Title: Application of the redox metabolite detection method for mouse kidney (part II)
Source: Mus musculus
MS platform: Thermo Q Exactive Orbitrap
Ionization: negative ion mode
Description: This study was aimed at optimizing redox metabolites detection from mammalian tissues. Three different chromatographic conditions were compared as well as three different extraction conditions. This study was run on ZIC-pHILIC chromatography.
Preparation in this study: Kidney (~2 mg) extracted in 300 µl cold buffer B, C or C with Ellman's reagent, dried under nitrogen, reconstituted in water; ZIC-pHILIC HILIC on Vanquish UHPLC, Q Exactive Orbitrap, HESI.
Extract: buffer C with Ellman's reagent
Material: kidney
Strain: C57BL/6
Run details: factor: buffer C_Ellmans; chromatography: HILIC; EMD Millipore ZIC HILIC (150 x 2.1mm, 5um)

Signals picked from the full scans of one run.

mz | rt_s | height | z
646.961 | 715 | 1.0e5 | 1
216.015 | 716 | 8.7e5 | -
288.987 | 716 | 6.4e5 | -
294.994 | 716 | 5.5e5 | 1
166.054 | 716 | 2.0e5 | -
361.009 | 716 | 1.7e5 | -
339.918 | 716 | 1.3e5 | -
293.997 | 716 | 1.3e5 | -
336.869 | 716 | 1.2e5 | -
308.978 | 716 | 1.2e5 | -
256.237 | 716 | 9.8e4 | -
224.083 | 716 | 9.5e4 | -
153.992 | 719 | 5.5e5 | -
372.971 | 719 | 4.1e5 | 1
317.936 | 719 | 3.5e5 | 1
214.985 | 719 | 2.2e5 | -
554.125 | 719 | 1.3e5 | 1
94.993 | 719 | 1.3e5 | -
371.975 | 719 | 1.3e5 | -
258.992 | 719 | 1.3e5 | -
238.891 | 719 | 1.1e5 | -
365.037 | 720 | 1.3e5 | 1
198.063 | 721 | 3.0e5 | -
87.045 | 721 | 2.1e5 | -
459.906 | 721 | 2.0e5 | -
302.065 | 721 | 1.9e5 | -
461.904 | 721 | 1.4e5 | -
503.055 | 721 | 1.1e5 | -
318.095 | 722 | 1.6e5 | -
363.036 | 723 | 1.1e5 | -
249.150 | 723 | 1.1e5 | -
157.014 | 725 | 1.2e6 | -
111.009 | 725 | 8.7e5 | -
108.992 | 725 | 7.8e5 | -
197.970 | 725 | 7.2e5 | -
360.971 | 725 | 3.6e5 | 1
235.943 | 725 | 1.8e5 | -
434.927 | 725 | 1.8e5 | -
298.913 | 725 | 1.7e5 | -
379.041 | 725 | 1.2e5 | -
